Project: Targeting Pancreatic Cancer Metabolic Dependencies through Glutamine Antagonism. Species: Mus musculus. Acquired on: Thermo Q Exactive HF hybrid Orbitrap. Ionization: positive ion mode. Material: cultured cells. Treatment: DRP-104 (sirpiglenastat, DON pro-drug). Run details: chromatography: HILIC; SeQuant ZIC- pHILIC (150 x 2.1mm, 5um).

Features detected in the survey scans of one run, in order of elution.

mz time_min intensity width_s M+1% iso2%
121.088 9.23 4.1e5 11 - -
116.071 9.25 1.9e8 17 7 -
122.085 9.25 7.7e7 15 0 -
70.066 9.25 1.7e7 15 4 -
75.076 9.25 6.1e6 15 - -
121.081 9.25 2.0e6 15 - -
117.068 9.25 4.8e5 15 - -
130.186 9.27 5.9e5 11 - -
121.876 9.27 3.3e5 5 - -
327.157 9.29 4.8e5 21 - -
116.049 9.29 3.6e5 9 14 -
116.094 9.31 4.9e5 12 11 -
122.060 9.31 3.0e5 9 - -
116.048 9.33 7.5e5 9 7 -
130.132 9.33 5.7e5 10 - -
130.159 9.44 1.4e8 33 10 -
130.132 9.50 5.7e5 9 8 -
131.156 9.50 2.8e5 27 - -
182.081 9.55 1.7e7 17 9 -
213.098 9.55 5.3e6 21 - -
119.049 9.55 1.3e6 14 6 -
147.044 9.55 9.9e5 15 6 -
130.133 9.55 4.0e5 12 12 -
98.078 9.55 2.7e5 17 - -
192.108 9.57 1.3e7 17 - -
136.076 9.57 6.2e6 17 6 -
144.982 9.57 5.7e6 449 - -
165.055 9.57 5.2e6 17 5 -
145.099 9.57 4.0e6 15 - -
174.085 9.57 3.5e6 15 - -
123.044 9.57 2.4e6 17 4 -
91.055 9.57 8.6e5 16 5 -
127.076 9.57 8.0e5 14 - -
156.074 9.57 4.7e5 14 - -
95.050 9.57 3.6e5 16 - -
130.068 9.59 9.7e5 15 - -
134.081 9.59 2.7e5 15 - -
191.105 9.61 5.8e5 14 - -
130.187 9.61 4.2e5 8 11 -
162.112 9.72 5.2e6 14 4 -
146.117 9.76 1.8e6 13 4 -
445.163 9.78 8.3e5 64 11 -
250.051 9.82 2.2e6 57 - -
173.092 9.89 1.3e6 12 5 -
104.071 9.91 6.2e5 67 - -
282.119 9.91 2.7e5 22 12 -
234.077 9.93 1.3e7 58 6 -
146.980 9.93 2.6e6 355 - -
385.128 10.02 7.8e5 14 - -
203.052 10.04 2.2e6 18 4 -
236.072 10.04 4.3e5 56 7 -
166.053 10.13 7.7e6 13 4 3
188.035 10.13 1.8e6 13 3 3
149.027 10.15 1.0e6 12 3 2
203.103 10.17 3.3e5 13 6 -
406.131 10.19 4.2e5 14 13 -
147.022 10.26 2.7e5 13 - -
205.068 10.37 1.4e7 15 6 1
185.165 10.44 2.9e5 29 9 -
183.086 10.48 1.1e6 11 3 -
214.098 10.53 4.6e5 64 - -
213.098 10.55 5.8e6 58 - -
214.091 10.57 3.4e6 87 7 -
125.000 10.78 1.2e6 6 - -
711.067 10.78 5.0e5 13 - -
340.046 10.78 4.1e5 14 - -
302.070 10.78 3.6e5 13 - -
97.029 10.80 4.9e5 12 - -
338.049 10.80 4.1e5 16 - -
446.052 10.80 4.1e5 13 - -
444.055 10.80 3.3e5 13 - -
709.071 10.80 2.8e5 15 - -
258.182 10.83 9.2e5 11 - -
713.065 10.83 5.3e5 13 9 84
77.984 10.83 3.7e5 8 - -
717.058 10.83 2.7e5 12 - -
258.260 10.85 4.9e5 14 - -
121.846 10.85 3.7e5 6 - -
78.007 10.85 3.6e5 8 - -
330.138 10.85 2.9e5 8 - -
184.073 10.88 5.7e6 15 3 -
125.000 10.88 2.2e6 9 - -
258.036 10.88 2.0e6 13 8 -
284.106 10.88 1.8e6 13 7 -
98.984 10.88 7.3e5 12 - -
446.158 10.88 5.3e5 11 - -
440.059 10.88 4.7e5 14 19 25
121.892 10.88 4.3e5 11 - -
283.110 10.88 3.4e5 15 - -
258.061 10.88 3.0e5 6 - -
78.009 10.88 2.8e5 14 - -
258.110 10.91 6.8e8 14 9 1
104.107 10.91 1.8e7 14 3 -
362.083 10.91 3.1e6 17 7 -
361.086 10.91 7.5e5 14 - -
86.097 10.91 7.3e5 14 - -
102.128 10.91 5.7e5 11 - -
78.008 10.91 5.7e5 10 - -
77.985 10.91 4.2e5 10 - -
164.029 10.91 4.0e5 7 - -
77.996 10.91 4.0e5 12 - -
487.483 10.91 3.9e5 16 - -
259.016 10.91 3.4e5 14 - -
258.032 10.93 7.9e5 14 21 -
121.870 10.93 7.1e5 6 - -
262.103 10.93 6.4e5 12 29 -
121.848 10.93 5.8e5 5 - -
121.891 10.93 5.4e5 9 - -
77.984 10.93 5.1e5 10 - -
257.130 10.93 4.0e5 14 - -
132.048 10.93 3.9e5 11 - -
121.871 10.93 2.9e5 9 - -
336.086 10.96 5.1e6 18 5 3
132.049 10.96 1.7e6 8 5 -
515.211 10.96 1.3e6 9 17 -
389.178 10.96 1.0e6 7 - -
296.065 10.96 8.4e5 9 - -
121.846 10.96 6.0e5 10 - -
132.103 10.96 5.7e5 12 - -
537.193 10.96 5.5e5 7 - -
469.196 10.96 4.8e5 9 - -
77.995 10.96 3.6e5 10 - -
257.209 10.96 3.5e5 14 - -
78.007 10.96 3.0e5 8 - -
257.958 10.96 2.6e5 18 - -
280.091 10.98 7.3e6 10 6 -
132.104 10.98 2.0e6 9 5 -
343.163 10.98 1.7e6 9 9 -
121.865 10.98 7.1e5 10 - -
121.843 10.98 6.3e5 7 - -
78.005 10.98 5.9e5 7 - -
121.888 10.98 5.7e5 10 - -
77.983 10.98 5.5e5 7 - -
132.132 10.98 5.3e5 7 - -
77.994 10.98 3.0e5 9 - -
491.178 10.98 2.7e5 7 - -
132.077 11.01 4.7e8 14 5 -
133.074 11.01 5.3e6 11 3 -
89.068 11.01 3.7e5 24 - -
487.473 11.01 3.4e5 15 - -
120.066 11.03 2.8e7 16 3 -
110.072 11.03 6.4e6 22 3 -
102.055 11.03 5.6e6 16 3 -
74.061 11.03 5.2e6 16 3 -
114.066 11.03 2.6e6 13 - -
121.867 11.03 6.6e5 7 - -
78.068 11.03 6.0e5 12 - -
187.070 11.03 6.0e5 24 - -
78.006 11.03 4.9e5 7 - -
164.091 11.03 4.5e5 17 - -
121.890 11.03 4.5e5 15 - -
165.088 11.06 4.2e7 22 - -
156.077 11.06 2.3e7 23 4 -
125.076 11.06 3.8e6 12 - -
107.066 11.06 5.8e5 11 - -
132.131 11.06 5.5e5 7 - -
178.059 11.06 3.7e5 20 - -
131.718 11.06 3.3e5 11 33 -
77.997 11.06 3.1e5 16 - -
132.057 11.06 2.7e5 11 - -
118.079 11.08 9.7e6 23 - -
132.105 11.08 9.9e5 5 28 -
132.021 11.08 4.0e5 14 - -
77.985 11.08 3.2e5 7 - -
136.062 11.08 3.0e5 15 - -
348.069 11.10 2.6e6 13 9 -
123.055 11.10 4.7e5 19 - -
332.560 11.10 4.3e5 15 35 -
559.156 11.10 3.1e5 12 - -
117.076 11.10 2.8e5 17 - -
129.066 11.12 1.0e7 13 4 -
164.085 11.12 1.2e6 21 - -
83.061 11.12 1.2e6 13 5 -
664.114 11.12 4.6e5 15 22 -
132.049 11.14 6.8e5 4 - -
90.055 11.16 1.3e7 20 3 -
94.063 11.19 3.6e6 12 - -
243.043 11.19 5.1e5 12 7 -
170.058 11.21 5.1e5 18 - -
90.092 11.23 5.0e5 20 - -
203.052 11.34 2.8e6 13 3 -
234.077 11.36 7.8e6 16 5 2
251.069 11.36 6.7e6 11 6 3
250.051 11.36 9.6e5 15 - -
335.094 11.36 8.4e5 9 10 -
273.051 11.36 3.5e5 9 8 -
146.092 11.38 3.3e5 14 - -
110.027 11.40 1.1e6 7 - -
169.058 11.45 2.7e6 14 3 -
149.023 11.45 8.8e5 14 8 -
151.048 11.45 3.7e5 12 - -
147.108 11.50 2.9e5 16 - -
330.072 11.52 4.4e6 17 6 3
101.071 11.52 1.4e6 14 3 -
171.076 11.52 1.1e6 14 5 -
85.048 11.52 7.4e5 14 - -
147.076 11.54 8.1e7 15 6 -
130.050 11.54 7.9e7 16 6 -
308.091 11.54 1.8e7 16 8 2
148.073 11.54 3.8e5 15 - -
